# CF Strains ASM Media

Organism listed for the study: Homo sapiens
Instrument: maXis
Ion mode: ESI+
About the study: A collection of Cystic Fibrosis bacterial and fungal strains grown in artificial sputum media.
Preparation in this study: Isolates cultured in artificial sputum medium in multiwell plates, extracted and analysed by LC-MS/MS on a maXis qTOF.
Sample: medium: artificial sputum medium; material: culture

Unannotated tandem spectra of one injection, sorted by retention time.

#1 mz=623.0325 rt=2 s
mz[227.926] = 130
mz[250.911] = 146
mz[331.955] = 121
mz[333.952] = 98
mz[352.954] = 128
mz[363.012] = 153
mz[371.977] = 126
mz[393.977] = 153
mz[413.975] = 194
mz[455.985] = 119
mz[457.991] = 132
mz[464.974] = 114
mz[476.000] = 219
mz[477.991] = 281
mz[520.010] = 137
mz[540.009] = 785
mz[541.007] = 226
mz[558.026] = 224
mz[623.030] = 1000

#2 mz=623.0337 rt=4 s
mz[125.991] = 136
mz[331.951] = 130
mz[352.957] = 194
mz[373.959] = 113
mz[393.972] = 266
mz[411.989] = 136
mz[413.980] = 161
mz[414.966] = 176
mz[415.965] = 210
mz[416.966] = 128
mz[455.987] = 240
mz[475.997] = 284
mz[477.985] = 547
mz[540.006] = 934
mz[541.011] = 115
mz[558.008] = 192
mz[558.113] = 182
mz[559.021] = 138
mz[620.893] = 161
mz[623.029] = 1000

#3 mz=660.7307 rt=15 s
mz[142.957] = 97
mz[158.925] = 118
mz[174.895] = 287
mz[196.875] = 294
mz[198.868] = 152
mz[212.848] = 128
mz[298.826] = 149
mz[316.834] = 1000
mz[318.828] = 304
mz[365.105] = 471
mz[381.077] = 469
mz[382.081] = 113
mz[402.809] = 114
mz[414.813] = 136
mz[420.822] = 113
mz[436.794] = 98
mz[442.793] = 109
mz[480.756] = 124
mz[526.739] = 103
mz[544.745] = 268
mz[562.753] = 209
mz[576.692] = 128

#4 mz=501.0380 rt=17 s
mz[112.077] = 159
mz[158.921] = 277
mz[160.913] = 125
mz[164.929] = 266
mz[174.893] = 81
mz[180.903] = 211
mz[182.900] = 170
mz[185.042] = 542
mz[189.121] = 225
mz[196.879] = 126
mz[202.878] = 82
mz[203.053] = 493
mz[229.981] = 79
mz[266.876] = 80
mz[304.834] = 169
mz[305.979] = 91
mz[320.814] = 105
mz[322.847] = 122
mz[365.107] = 1000
mz[366.108] = 349
mz[381.077] = 96
mz[382.081] = 103

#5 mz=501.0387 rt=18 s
mz[112.075] = 195
mz[129.101] = 106
mz[158.922] = 537
mz[164.927] = 212
mz[174.893] = 92
mz[180.903] = 130
mz[185.041] = 365
mz[186.042] = 130
mz[189.124] = 272
mz[203.051] = 392
mz[207.996] = 84
mz[212.858] = 110
mz[266.875] = 103
mz[284.886] = 214
mz[304.835] = 246
mz[305.117] = 105
mz[320.827] = 101
mz[322.839] = 93
mz[365.105] = 1000
mz[366.111] = 272
mz[381.079] = 111
mz[404.843] = 84

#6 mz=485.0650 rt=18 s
mz[142.947] = 155
mz[144.963] = 42
mz[145.078] = 39
mz[151.104] = 47
mz[170.081] = 87
mz[180.900] = 78
mz[184.166] = 38
mz[185.042] = 149
mz[196.875] = 103
mz[198.870] = 48
mz[203.052] = 582
mz[204.060] = 76
mz[283.092] = 51
mz[288.854] = 39
mz[304.827] = 38
mz[306.870] = 73
mz[338.144] = 60
mz[365.106] = 1000
mz[365.162] = 66
mz[366.112] = 225
mz[367.120] = 70
mz[372.758] = 41

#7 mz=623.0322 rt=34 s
mz[127.984] = 132
mz[242.057] = 121
mz[274.927] = 126
mz[285.952] = 109
mz[289.943] = 153
mz[311.974] = 140
mz[324.277] = 114
mz[329.958] = 125
mz[331.955] = 170
mz[332.939] = 189
mz[365.099] = 146
mz[393.972] = 220
mz[394.030] = 111
mz[413.983] = 107
mz[415.969] = 215
mz[416.956] = 154
mz[475.992] = 231
mz[477.986] = 201
mz[540.005] = 425
mz[541.005] = 125
mz[558.015] = 283
mz[623.031] = 1000

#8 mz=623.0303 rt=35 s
mz[248.922] = 143
mz[291.934] = 103
mz[329.967] = 119
mz[331.955] = 94
mz[333.944] = 121
mz[353.951] = 105
mz[365.102] = 96
mz[393.971] = 236
mz[413.980] = 156
mz[415.961] = 98
mz[455.983] = 182
mz[456.982] = 176
mz[457.992] = 137
mz[475.993] = 135
mz[477.992] = 193
mz[478.052] = 111
mz[478.997] = 135
mz[540.008] = 1000
mz[541.012] = 92
mz[558.014] = 668
mz[602.013] = 205
mz[623.030] = 570

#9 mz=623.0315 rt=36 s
mz[146.004] = 169
mz[254.923] = 169
mz[269.942] = 166
mz[274.931] = 236
mz[290.933] = 199
mz[311.961] = 270
mz[331.950] = 238
mz[351.962] = 231
mz[371.970] = 251
mz[374.975] = 179
mz[413.977] = 300
mz[415.971] = 216
mz[455.989] = 223
mz[457.991] = 305
mz[474.025] = 166
mz[475.998] = 270
mz[477.991] = 501
mz[478.987] = 203
mz[540.005] = 1000
mz[541.010] = 243
mz[558.009] = 315
mz[623.033] = 879

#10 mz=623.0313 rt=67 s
mz[163.090] = 171
mz[186.971] = 213
mz[287.945] = 346
mz[309.948] = 147
mz[311.967] = 160
mz[350.030] = 152
mz[351.964] = 210
mz[375.953] = 155
mz[391.981] = 158
mz[393.966] = 210
mz[413.969] = 173
mz[415.969] = 525
mz[436.982] = 150
mz[455.988] = 365
mz[475.995] = 310
mz[477.994] = 228
mz[478.994] = 152
mz[485.344] = 147
mz[496.005] = 168
mz[540.006] = 798
mz[558.012] = 506
mz[623.027] = 1000

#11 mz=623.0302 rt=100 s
mz[125.993] = 183
mz[178.980] = 197
mz[224.983] = 197
mz[290.925] = 188
mz[308.945] = 165
mz[310.996] = 183
mz[318.046] = 246
mz[393.972] = 333
mz[414.986] = 296
mz[415.978] = 200
mz[428.094] = 241
mz[455.989] = 200
mz[457.985] = 171
mz[475.997] = 316
mz[477.992] = 701
mz[478.971] = 165
mz[495.990] = 183
mz[540.003] = 1000
mz[541.012] = 371
mz[558.010] = 313
mz[558.056] = 214
mz[623.031] = 939

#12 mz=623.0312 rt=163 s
mz[130.104] = 135
mz[163.001] = 150
mz[192.958] = 157
mz[209.046] = 135
mz[209.090] = 160
mz[337.361] = 143
mz[338.947] = 167
mz[351.961] = 202
mz[353.953] = 174
mz[355.035] = 135
mz[390.943] = 174
mz[393.970] = 243
mz[399.991] = 138
mz[415.976] = 182
mz[416.185] = 145
mz[417.134] = 152
mz[474.076] = 143
mz[487.106] = 152
mz[540.009] = 1000
mz[550.677] = 189
mz[558.011] = 238
mz[623.030] = 435

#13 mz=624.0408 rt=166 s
mz[105.984] = 38
mz[126.051] = 40
mz[136.066] = 45
mz[162.075] = 37
mz[202.947] = 37
mz[264.756] = 53
mz[268.062] = 40
mz[276.098] = 39
mz[284.129] = 51
mz[308.030] = 39
mz[332.921] = 38
mz[351.974] = 66
mz[393.976] = 81
mz[415.978] = 50
mz[421.747] = 39
mz[477.992] = 44
mz[508.239] = 37
mz[540.008] = 159
mz[541.014] = 48
mz[559.013] = 37
mz[587.079] = 37
mz[622.027] = 1000

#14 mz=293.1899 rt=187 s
mz[81.062] = 172
mz[102.092] = 246
mz[104.059] = 229
mz[112.044] = 131
mz[118.032] = 105
mz[123.118] = 334
mz[126.064] = 107
mz[126.945] = 155
mz[130.089] = 162
mz[131.068] = 122
mz[145.052] = 248
mz[145.085] = 126
mz[163.078] = 150
mz[174.092] = 107
mz[177.089] = 119
mz[193.138] = 179
mz[199.066] = 208
mz[202.108] = 1000
mz[203.119] = 134
mz[226.099] = 98
mz[228.124] = 138
mz[285.186] = 129

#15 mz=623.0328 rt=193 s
mz[136.074] = 223
mz[183.102] = 194
mz[204.968] = 207
mz[210.048] = 187
mz[231.001] = 190
mz[248.977] = 184
mz[265.948] = 190
mz[269.940] = 194
mz[286.945] = 213
mz[289.926] = 184
mz[311.951] = 220
mz[314.131] = 180
mz[351.961] = 243
mz[413.969] = 367
mz[415.988] = 252
mz[421.131] = 243
mz[455.994] = 187
mz[477.989] = 531
mz[540.006] = 695
mz[558.013] = 298
mz[559.014] = 210
mz[623.030] = 1000

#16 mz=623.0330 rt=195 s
mz[125.011] = 196
mz[129.104] = 222
mz[182.080] = 232
mz[218.075] = 271
mz[228.981] = 204
mz[265.941] = 254
mz[267.932] = 200
mz[352.933] = 225
mz[352.997] = 196
mz[372.949] = 225
mz[393.976] = 307
mz[395.966] = 196
mz[399.053] = 218
mz[405.076] = 211
mz[415.973] = 407
mz[455.989] = 214
mz[482.960] = 207
mz[540.005] = 618
mz[558.016] = 589
mz[601.331] = 207
mz[621.522] = 222
mz[623.034] = 1000

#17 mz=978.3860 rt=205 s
mz[62.957] = 70
mz[129.059] = 116
mz[159.061] = 224
mz[177.076] = 1000
mz[178.080] = 82
mz[200.074] = 106
mz[209.096] = 99
mz[221.058] = 98
mz[325.119] = 72
mz[339.128] = 171
mz[340.163] = 73
mz[353.142] = 388
mz[354.148] = 86
mz[412.233] = 69
mz[529.206] = 119
mz[530.209] = 83
mz[561.242] = 90
mz[675.126] = 65
mz[752.848] = 65
mz[775.071] = 73
mz[776.051] = 75
mz[907.108] = 67

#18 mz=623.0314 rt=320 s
mz[127.084] = 146
mz[195.976] = 200
mz[212.916] = 211
mz[218.956] = 168
mz[270.983] = 146
mz[289.171] = 160
mz[290.935] = 154
mz[312.913] = 151
mz[349.956] = 162
mz[355.949] = 170
mz[391.678] = 162
mz[393.967] = 184
mz[395.962] = 178
mz[436.056] = 168
mz[475.993] = 165
mz[477.991] = 192
mz[500.534] = 149
mz[500.904] = 157
mz[540.011] = 454
mz[596.587] = 160
mz[607.596] = 178
mz[623.030] = 1000

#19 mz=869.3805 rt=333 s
mz[96.979] = 128
mz[98.984] = 218
mz[127.037] = 139
mz[163.061] = 125
mz[211.198] = 158
mz[247.043] = 111
mz[250.921] = 116
mz[252.798] = 144
mz[261.041] = 325
mz[267.181] = 137
mz[278.147] = 132
mz[335.071] = 1000
mz[336.078] = 239
mz[337.069] = 125
mz[338.097] = 144
mz[355.279] = 125
mz[373.256] = 151
mz[374.263] = 137
mz[404.868] = 135
mz[425.019] = 160
mz[600.512] = 118
mz[743.046] = 158

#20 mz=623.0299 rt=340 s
mz[93.021] = 385
mz[131.002] = 290
mz[271.929] = 271
mz[289.936] = 312
mz[290.006] = 267
mz[300.189] = 290
mz[302.197] = 285
mz[323.168] = 271
mz[331.957] = 367
mz[351.172] = 308
mz[353.669] = 358
mz[393.966] = 412
mz[409.161] = 398
mz[455.992] = 285
mz[476.001] = 493
mz[477.993] = 642
mz[490.291] = 353
mz[540.011] = 665
mz[541.015] = 339
mz[558.014] = 570
mz[621.411] = 647
mz[623.032] = 1000

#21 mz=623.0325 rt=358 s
mz[60.934] = 317
mz[112.107] = 312
mz[123.120] = 307
mz[161.043] = 386
mz[228.978] = 323
mz[229.119] = 360
mz[287.952] = 323
mz[299.259] = 587
mz[333.943] = 339
mz[351.959] = 503
mz[353.953] = 349
mz[354.780] = 307
mz[393.979] = 423
mz[413.972] = 328
mz[413.995] = 381
mz[435.255] = 370
mz[455.985] = 391
mz[477.998] = 418
mz[540.002] = 973
mz[580.974] = 328
mz[595.582] = 408
mz[623.030] = 1000

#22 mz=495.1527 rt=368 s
mz[108.982] = 84
mz[159.031] = 111
mz[187.107] = 89
mz[219.206] = 89
mz[232.990] = 77
mz[263.003] = 59
mz[263.090] = 45
mz[276.089] = 42
mz[283.109] = 51
mz[285.028] = 40
mz[292.983] = 57
mz[304.125] = 56
mz[313.022] = 93
mz[315.160] = 71
mz[375.033] = 76
mz[376.189] = 69
mz[384.769] = 47
mz[426.931] = 56
mz[437.192] = 1000
mz[437.885] = 47
mz[438.197] = 286
mz[439.217] = 104

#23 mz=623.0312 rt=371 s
mz[155.009] = 228
mz[159.074] = 248
mz[168.971] = 244
mz[245.939] = 305
mz[257.089] = 256
mz[272.940] = 256
mz[287.012] = 236
mz[290.923] = 232
mz[349.959] = 224
mz[352.939] = 240
mz[374.813] = 224
mz[393.975] = 232
mz[398.228] = 285
mz[415.965] = 224
mz[425.429] = 240
mz[437.193] = 362
mz[477.984] = 622
mz[540.008] = 658
mz[558.029] = 248
mz[564.227] = 268
mz[570.249] = 236
mz[623.033] = 1000

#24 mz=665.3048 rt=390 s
mz[107.088] = 148
mz[137.007] = 108
mz[148.038] = 125
mz[155.010] = 140
mz[156.012] = 125
mz[173.038] = 152
mz[211.040] = 133
mz[228.133] = 102
mz[229.046] = 367
mz[234.978] = 248
mz[287.103] = 106
mz[309.004] = 119
mz[321.252] = 142
mz[339.289] = 1000
mz[340.297] = 181
mz[356.891] = 108
mz[373.233] = 121
mz[381.900] = 129
mz[384.215] = 129
mz[437.193] = 108
mz[438.192] = 127
mz[515.241] = 121

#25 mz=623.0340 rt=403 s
mz[125.993] = 140
mz[209.015] = 145
mz[247.904] = 158
mz[293.000] = 148
mz[331.953] = 145
mz[331.979] = 145
mz[341.253] = 153
mz[391.983] = 142
mz[414.963] = 205
mz[442.677] = 181
mz[455.994] = 145
mz[468.239] = 155
mz[475.993] = 163
mz[476.070] = 148
mz[477.984] = 588
mz[489.293] = 205
mz[540.007] = 293
mz[541.007] = 187
mz[558.018] = 288
mz[558.129] = 166
mz[621.415] = 161
mz[623.031] = 1000

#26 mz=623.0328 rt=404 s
mz[238.032] = 223
mz[244.927] = 328
mz[267.936] = 218
mz[267.978] = 218
mz[268.948] = 223
mz[271.913] = 235
mz[309.945] = 256
mz[346.869] = 252
mz[393.973] = 298
mz[413.982] = 319
mz[415.969] = 235
mz[419.102] = 260
mz[446.475] = 277
mz[455.988] = 294
mz[457.981] = 223
mz[476.002] = 353
mz[477.988] = 298
mz[537.261] = 248
mz[540.005] = 924
mz[558.023] = 626
mz[621.411] = 340
mz[623.033] = 1000

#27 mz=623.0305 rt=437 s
mz[81.069] = 295
mz[139.058] = 333
mz[176.072] = 319
mz[184.072] = 252
mz[208.966] = 343
mz[244.861] = 252
mz[285.239] = 271
mz[335.188] = 319
mz[352.940] = 248
mz[384.952] = 252
mz[475.989] = 386
mz[477.996] = 543
mz[478.995] = 314
mz[524.073] = 271
mz[540.004] = 752
mz[541.008] = 271
mz[550.523] = 281
mz[559.078] = 257
mz[611.483] = 319
mz[621.224] = 271
mz[621.415] = 343
mz[623.033] = 1000

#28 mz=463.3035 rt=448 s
mz[127.039] = 148
mz[132.096] = 77
mz[144.041] = 121
mz[154.937] = 81
mz[162.971] = 89
mz[171.063] = 110
mz[181.128] = 102
mz[184.104] = 77
mz[218.113] = 141
mz[221.097] = 108
mz[237.052] = 125
mz[262.110] = 104
mz[281.125] = 127
mz[295.226] = 81
mz[300.268] = 79
mz[310.761] = 64
mz[338.171] = 123
mz[339.218] = 81
mz[406.164] = 123
mz[417.142] = 106
mz[421.171] = 96
mz[463.307] = 1000

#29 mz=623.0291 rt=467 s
mz[63.052] = 222
mz[123.997] = 270
mz[176.120] = 196
mz[186.969] = 233
mz[265.309] = 245
mz[268.928] = 207
mz[319.857] = 215
mz[350.755] = 196
mz[393.964] = 248
mz[413.978] = 337
mz[415.972] = 378
mz[435.973] = 215
mz[456.004] = 322
mz[475.995] = 363
mz[477.982] = 245
mz[540.002] = 285
mz[555.867] = 207
mz[558.019] = 389
mz[619.424] = 330
mz[620.437] = 289
mz[620.476] = 267
mz[623.032] = 1000

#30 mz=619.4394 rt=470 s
mz[130.104] = 143
mz[145.013] = 105
mz[246.007] = 110
mz[246.981] = 105
mz[263.951] = 134
mz[264.270] = 211
mz[268.981] = 101
mz[302.826] = 103
mz[305.047] = 127
mz[331.197] = 138
mz[333.948] = 101
mz[355.934] = 114
mz[373.291] = 105
mz[403.166] = 152
mz[413.258] = 130
mz[416.258] = 103
mz[428.234] = 138
mz[477.987] = 270
mz[540.008] = 114
mz[542.035] = 105
mz[617.435] = 112
mz[619.438] = 1000

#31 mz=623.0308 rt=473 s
mz[138.056] = 328
mz[167.103] = 318
mz[231.128] = 292
mz[243.939] = 292
mz[287.947] = 287
mz[290.932] = 302
mz[331.959] = 292
mz[351.954] = 333
mz[388.894] = 287
mz[393.966] = 472
mz[413.966] = 272
mz[428.016] = 338
mz[455.995] = 277
mz[535.309] = 323
mz[540.009] = 1000
mz[540.098] = 328
mz[548.194] = 338
mz[560.018] = 323
mz[561.148] = 308
mz[619.447] = 436
mz[620.448] = 369
mz[623.039] = 902

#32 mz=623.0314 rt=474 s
mz[135.009] = 389
mz[140.070] = 396
mz[236.229] = 375
mz[248.997] = 389
mz[250.933] = 375
mz[268.981] = 410
mz[290.926] = 451
mz[322.239] = 382
mz[373.969] = 424
mz[393.969] = 667
mz[395.309] = 403
mz[413.969] = 382
mz[455.987] = 674
mz[495.247] = 403
mz[516.338] = 382
mz[540.011] = 1000
mz[558.016] = 528
mz[604.606] = 396
mz[620.446] = 861
mz[620.537] = 403
mz[621.417] = 410
mz[623.039] = 1000

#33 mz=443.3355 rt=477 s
mz[123.005] = 83
mz[147.110] = 110
mz[191.117] = 98
mz[196.140] = 81
mz[206.936] = 90
mz[213.005] = 112
mz[226.147] = 59
mz[262.777] = 73
mz[283.149] = 69
mz[283.258] = 104
mz[295.185] = 71
mz[305.978] = 55
mz[336.715] = 51
mz[364.821] = 53
mz[401.244] = 65
mz[443.336] = 1000

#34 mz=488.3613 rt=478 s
mz[162.049] = 249
mz[176.064] = 180
mz[205.199] = 272
mz[221.144] = 165
mz[267.194] = 203
mz[303.092] = 172
mz[311.290] = 218
mz[313.060] = 88
mz[326.083] = 142
mz[332.207] = 222
mz[333.908] = 123
mz[365.725] = 211
mz[368.154] = 103
mz[421.371] = 157
mz[427.420] = 176
mz[431.242] = 211
mz[488.366] = 1000

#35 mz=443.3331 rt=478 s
mz[109.098] = 90
mz[118.097] = 92
mz[133.101] = 80
mz[134.020] = 72
mz[135.004] = 66
mz[135.099] = 76
mz[142.948] = 89
mz[176.099] = 78
mz[184.136] = 103
mz[187.061] = 94
mz[195.935] = 56
mz[210.085] = 61
mz[227.099] = 92
mz[277.133] = 75
mz[383.180] = 44
mz[385.264] = 98
mz[386.283] = 50
mz[399.225] = 39
mz[440.409] = 48
mz[441.298] = 64
mz[441.422] = 86
mz[443.335] = 1000

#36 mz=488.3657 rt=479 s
mz[116.114] = 310
mz[162.051] = 387
mz[199.055] = 219
mz[199.201] = 148
mz[234.972] = 174
mz[269.147] = 329
mz[277.071] = 381
mz[289.316] = 361
mz[300.223] = 252
mz[306.073] = 194
mz[310.165] = 213
mz[315.079] = 355
mz[324.241] = 342
mz[325.144] = 181
mz[330.177] = 303
mz[344.038] = 290
mz[386.150] = 258
mz[478.132] = 148
mz[481.258] = 439
mz[488.360] = 1000

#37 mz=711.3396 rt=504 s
mz[115.079] = 83
mz[152.075] = 90
mz[175.137] = 83
mz[184.072] = 72
mz[196.863] = 72
mz[295.093] = 74
mz[300.265] = 112
mz[307.135] = 88
mz[307.225] = 74
mz[321.124] = 75
mz[337.653] = 64
mz[353.131] = 109
mz[378.328] = 125
mz[379.303] = 87
mz[380.273] = 72
mz[381.326] = 64
mz[400.222] = 78
mz[535.475] = 84
mz[573.487] = 65
mz[584.319] = 65
mz[709.127] = 67
mz[711.340] = 1000

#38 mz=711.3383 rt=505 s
mz[151.152] = 40
mz[152.102] = 27
mz[185.090] = 33
mz[195.001] = 32
mz[205.045] = 33
mz[208.926] = 30
mz[321.947] = 31
mz[344.219] = 30
mz[369.296] = 34
mz[377.170] = 30
mz[378.335] = 38
mz[381.330] = 38
mz[525.161] = 39
mz[579.356] = 28
mz[599.353] = 31
mz[614.574] = 31
mz[620.363] = 31
mz[621.091] = 27
mz[631.478] = 33
mz[641.105] = 27
mz[709.645] = 32
mz[711.340] = 1000

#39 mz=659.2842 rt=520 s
mz[104.107] = 131
mz[111.117] = 107
mz[133.085] = 96
mz[136.066] = 131
mz[147.115] = 124
mz[264.268] = 90
mz[282.269] = 92
mz[284.220] = 86
mz[373.110] = 94
mz[407.315] = 103
mz[409.323] = 99
mz[419.223] = 83
mz[430.260] = 111
mz[479.236] = 129
mz[495.348] = 116
mz[541.359] = 96
mz[551.325] = 113
mz[581.247] = 193
mz[607.389] = 96
mz[615.396] = 113
mz[620.194] = 90
mz[659.288] = 1000

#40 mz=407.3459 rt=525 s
mz[124.077] = 78
mz[136.027] = 78
mz[153.000] = 77
mz[156.937] = 70
mz[166.056] = 70
mz[170.058] = 73
mz[170.995] = 99
mz[183.885] = 120
mz[184.072] = 1000
mz[208.202] = 82
mz[209.204] = 78
mz[213.046] = 92
mz[262.262] = 73
mz[263.257] = 82
mz[264.269] = 478
mz[265.219] = 68
mz[265.270] = 100
mz[285.250] = 87
mz[304.215] = 75
mz[339.240] = 83
mz[378.257] = 90
mz[391.233] = 70

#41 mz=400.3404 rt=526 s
mz[100.084] = 219
mz[120.845] = 236
mz[156.136] = 320
mz[166.084] = 178
mz[169.066] = 172
mz[184.073] = 1000
mz[198.859] = 185
mz[202.112] = 162
mz[210.085] = 141
mz[243.067] = 276
mz[243.845] = 202
mz[244.072] = 303
mz[245.148] = 162
mz[263.006] = 148
mz[264.270] = 512
mz[283.252] = 152
mz[328.111] = 141
mz[343.146] = 162
mz[346.320] = 158
mz[354.349] = 145
mz[383.339] = 155
mz[398.307] = 165

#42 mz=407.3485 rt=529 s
mz[77.872] = 136
mz[82.064] = 164
mz[86.090] = 125
mz[104.020] = 120
mz[121.103] = 129
mz[125.001] = 125
mz[147.115] = 113
mz[167.087] = 113
mz[168.984] = 129
mz[184.073] = 1000
mz[185.076] = 148
mz[216.922] = 166
mz[229.191] = 132
mz[230.934] = 132
mz[264.270] = 291
mz[264.313] = 104
mz[265.269] = 122
mz[267.272] = 136
mz[366.284] = 106
mz[405.163] = 141
mz[405.204] = 330
mz[405.302] = 136

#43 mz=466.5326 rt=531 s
mz[135.115] = 159
mz[164.084] = 111
mz[174.068] = 60
mz[184.074] = 123
mz[187.145] = 116
mz[200.862] = 116
mz[209.040] = 77
mz[214.257] = 123
mz[275.798] = 68
mz[276.994] = 121
mz[312.290] = 63
mz[324.001] = 85
mz[335.166] = 70
mz[368.345] = 80
mz[369.360] = 104
mz[383.097] = 128
mz[407.234] = 123
mz[466.531] = 1000

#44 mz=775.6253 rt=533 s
mz[115.077] = 92
mz[124.997] = 90
mz[134.096] = 117
mz[146.980] = 108
mz[149.033] = 117
mz[151.152] = 96
mz[153.079] = 94
mz[155.008] = 117
mz[158.991] = 92
mz[162.127] = 88
mz[184.073] = 1000
mz[185.076] = 117
mz[186.075] = 108
mz[344.237] = 105
mz[420.054] = 88
mz[492.402] = 88
mz[591.577] = 108
mz[595.587] = 107
mz[606.547] = 105
mz[629.540] = 90
mz[633.588] = 97
mz[737.506] = 90

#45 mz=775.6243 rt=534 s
mz[67.885] = 94
mz[86.097] = 88
mz[93.067] = 87
mz[104.109] = 71
mz[116.114] = 111
mz[125.001] = 107
mz[135.127] = 83
mz[168.063] = 111
mz[184.073] = 1000
mz[185.075] = 181
mz[195.004] = 79
mz[205.085] = 90
mz[209.153] = 79
mz[370.336] = 88
mz[389.321] = 66
mz[399.212] = 70
mz[591.534] = 77
mz[629.536] = 96
mz[633.576] = 73
mz[633.628] = 68
mz[675.751] = 68
mz[773.616] = 83

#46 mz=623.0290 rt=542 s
mz[115.036] = 357
mz[207.099] = 362
mz[232.926] = 415
mz[238.118] = 333
mz[254.929] = 380
mz[264.270] = 1000
mz[265.269] = 327
mz[282.276] = 421
mz[287.945] = 310
mz[305.951] = 322
mz[307.005] = 474
mz[311.946] = 386
mz[335.275] = 316
mz[425.138] = 351
mz[463.985] = 374
mz[476.060] = 327
mz[540.017] = 877
mz[558.006] = 316
mz[577.362] = 339
mz[620.383] = 526
mz[621.418] = 585
mz[623.037] = 824

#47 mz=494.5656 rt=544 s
mz[87.042] = 55
mz[88.076] = 47
mz[95.085] = 44
mz[105.071] = 42
mz[150.067] = 46
mz[182.812] = 34
mz[184.077] = 34
mz[200.967] = 40
mz[227.174] = 34
mz[242.283] = 46
mz[243.293] = 41
mz[250.065] = 56
mz[256.261] = 33
mz[270.313] = 70
mz[271.330] = 50
mz[306.124] = 56
mz[327.032] = 32
mz[362.190] = 37
mz[408.022] = 43
mz[442.221] = 35
mz[492.557] = 51
mz[494.564] = 1000

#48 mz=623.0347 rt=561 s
mz[135.127] = 266
mz[197.113] = 234
mz[203.123] = 294
mz[212.208] = 313
mz[239.141] = 234
mz[242.042] = 229
mz[249.164] = 257
mz[252.267] = 537
mz[264.268] = 1000
mz[265.274] = 481
mz[265.300] = 257
mz[266.256] = 229
mz[282.273] = 547
mz[340.347] = 257
mz[349.287] = 322
mz[377.145] = 257
mz[490.710] = 229
mz[510.083] = 257
mz[533.512] = 327
mz[604.615] = 374
mz[605.612] = 402
mz[623.039] = 799

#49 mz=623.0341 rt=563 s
mz[103.994] = 238
mz[109.103] = 205
mz[118.084] = 208
mz[120.003] = 198
mz[123.124] = 218
mz[130.173] = 228
mz[154.124] = 198
mz[252.271] = 278
mz[253.263] = 205
mz[264.267] = 1000
mz[265.280] = 500
mz[267.285] = 205
mz[282.279] = 530
mz[289.943] = 232
mz[308.942] = 201
mz[340.079] = 205
mz[372.343] = 225
mz[540.001] = 654
mz[558.014] = 530
mz[580.496] = 228
mz[620.363] = 386
mz[623.042] = 346

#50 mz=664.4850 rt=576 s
mz[87.044] = 398
mz[117.088] = 172
mz[167.175] = 164
mz[200.121] = 161
mz[200.184] = 161
mz[203.125] = 396
mz[204.128] = 161
mz[207.220] = 192
mz[261.169] = 189
mz[264.269] = 1000
mz[265.271] = 161
mz[274.252] = 167
mz[310.316] = 184
mz[337.109] = 164
mz[383.157] = 164
mz[391.183] = 169
mz[495.265] = 240
mz[523.471] = 486
mz[524.476] = 240
mz[525.478] = 234
mz[607.396] = 167
mz[630.612] = 226

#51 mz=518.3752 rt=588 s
mz[137.128] = 80
mz[149.182] = 85
mz[151.152] = 77
mz[183.030] = 77
mz[240.169] = 86
mz[249.066] = 202
mz[280.150] = 113
mz[305.130] = 161
mz[306.131] = 146
mz[347.146] = 103
mz[350.346] = 91
mz[353.146] = 85
mz[361.193] = 1000
mz[362.192] = 417
mz[371.059] = 124
mz[417.263] = 451
mz[418.260] = 121
mz[473.320] = 179
mz[474.322] = 118
mz[478.297] = 89
mz[515.347] = 119
mz[516.367] = 80

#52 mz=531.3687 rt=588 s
mz[164.987] = 114
mz[175.029] = 114
mz[233.045] = 127
mz[285.294] = 112
mz[305.128] = 300
mz[307.922] = 108
mz[361.193] = 1000
mz[362.197] = 287
mz[363.160] = 117
mz[364.089] = 108
mz[401.217] = 227
mz[417.254] = 395
mz[418.257] = 173
mz[425.327] = 112
mz[471.242] = 108
mz[473.315] = 238
mz[474.321] = 138
mz[495.292] = 127
mz[509.410] = 138
mz[528.505] = 106
mz[529.337] = 106
mz[529.424] = 181

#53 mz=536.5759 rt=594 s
mz[100.074] = 117
mz[116.068] = 84
mz[125.022] = 97
mz[139.130] = 82
mz[209.110] = 87
mz[222.918] = 80
mz[231.832] = 120
mz[257.264] = 84
mz[281.300] = 136
mz[282.277] = 242
mz[283.277] = 97
mz[284.296] = 186
mz[299.064] = 77
mz[299.310] = 90
mz[307.183] = 87
mz[393.797] = 77
mz[492.544] = 77
mz[495.310] = 175
mz[496.296] = 114
mz[533.378] = 103
mz[534.560] = 117
mz[536.575] = 1000

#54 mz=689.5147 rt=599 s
mz[87.046] = 101
mz[159.114] = 131
mz[175.137] = 113
mz[219.203] = 117
mz[223.065] = 107
mz[232.992] = 117
mz[250.140] = 115
mz[251.232] = 119
mz[299.258] = 103
mz[351.232] = 101
mz[355.214] = 103
mz[381.291] = 109
mz[433.126] = 135
mz[476.282] = 117
mz[521.472] = 117
mz[523.466] = 117
mz[549.484] = 121
mz[550.489] = 151
mz[574.081] = 105
mz[687.469] = 103
mz[687.538] = 113
mz[689.513] = 1000

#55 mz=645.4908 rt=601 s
mz[109.101] = 94
mz[133.086] = 90
mz[164.008] = 89
mz[166.082] = 81
mz[179.119] = 92
mz[180.179] = 115
mz[205.110] = 131
mz[262.254] = 89
mz[264.270] = 281
mz[280.259] = 124
mz[284.294] = 83
mz[371.235] = 92
mz[401.391] = 103
mz[413.282] = 89
mz[484.171] = 85
mz[503.456] = 101
mz[507.440] = 135
mz[514.722] = 97
mz[574.329] = 90
mz[585.472] = 85
mz[643.600] = 94
mz[645.489] = 1000

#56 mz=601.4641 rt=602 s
mz[87.044] = 126
mz[120.082] = 67
mz[129.050] = 68
mz[154.097] = 80
mz[203.176] = 70
mz[219.115] = 83
mz[239.141] = 103
mz[283.175] = 73
mz[284.290] = 74
mz[317.267] = 104
mz[334.155] = 86
mz[349.160] = 73
mz[359.970] = 86
mz[441.319] = 80
mz[489.025] = 65
mz[501.006] = 95
mz[512.420] = 98
mz[515.449] = 67
mz[536.321] = 80
mz[540.005] = 64
mz[599.470] = 67
mz[601.466] = 1000

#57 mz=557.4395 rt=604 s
mz[101.071] = 59
mz[147.111] = 69
mz[155.021] = 50
mz[157.104] = 60
mz[173.091] = 61
mz[193.212] = 77
mz[199.128] = 73
mz[283.266] = 78
mz[322.236] = 64
mz[358.229] = 57
mz[366.242] = 65
mz[371.235] = 85
mz[460.520] = 51
mz[484.477] = 51
mz[487.303] = 68
mz[499.283] = 54
mz[513.379] = 62
mz[553.283] = 54
mz[555.366] = 52
mz[555.427] = 56
mz[555.581] = 57
mz[557.440] = 1000

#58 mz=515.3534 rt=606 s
mz[102.123] = 107
mz[126.098] = 106
mz[155.009] = 115
mz[172.115] = 109
mz[176.070] = 107
mz[184.887] = 120
mz[257.258] = 97
mz[259.286] = 84
mz[270.885] = 79
mz[283.306] = 82
mz[295.322] = 84
mz[307.106] = 89
mz[313.275] = 102
mz[338.000] = 116
mz[381.827] = 109
mz[382.231] = 82
mz[411.268] = 84
mz[457.305] = 89
mz[512.600] = 79
mz[513.411] = 1000
mz[513.486] = 82
mz[515.355] = 322

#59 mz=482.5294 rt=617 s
mz[96.086] = 78
mz[227.267] = 86
mz[228.236] = 95
mz[230.258] = 95
mz[242.287] = 162
mz[254.289] = 128
mz[255.285] = 101
mz[255.323] = 115
mz[258.281] = 181
mz[282.339] = 96
mz[364.924] = 90
mz[383.324] = 96
mz[398.069] = 105
mz[436.497] = 112
mz[442.317] = 79
mz[461.280] = 83
mz[464.522] = 139
mz[465.527] = 117
mz[480.347] = 83
mz[480.417] = 84
mz[480.551] = 705
mz[482.530] = 1000

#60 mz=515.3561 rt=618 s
mz[99.065] = 146
mz[124.088] = 155
mz[130.025] = 144
mz[181.115] = 108
mz[184.887] = 128
mz[193.135] = 128
mz[195.137] = 110
mz[215.132] = 114
mz[257.258] = 117
mz[264.272] = 110
mz[265.783] = 128
mz[268.255] = 144
mz[280.816] = 110
mz[363.182] = 117
mz[381.878] = 148
mz[412.290] = 105
mz[421.486] = 121
mz[426.776] = 108
mz[458.368] = 123
mz[471.324] = 117
mz[512.573] = 146
mz[515.355] = 1000
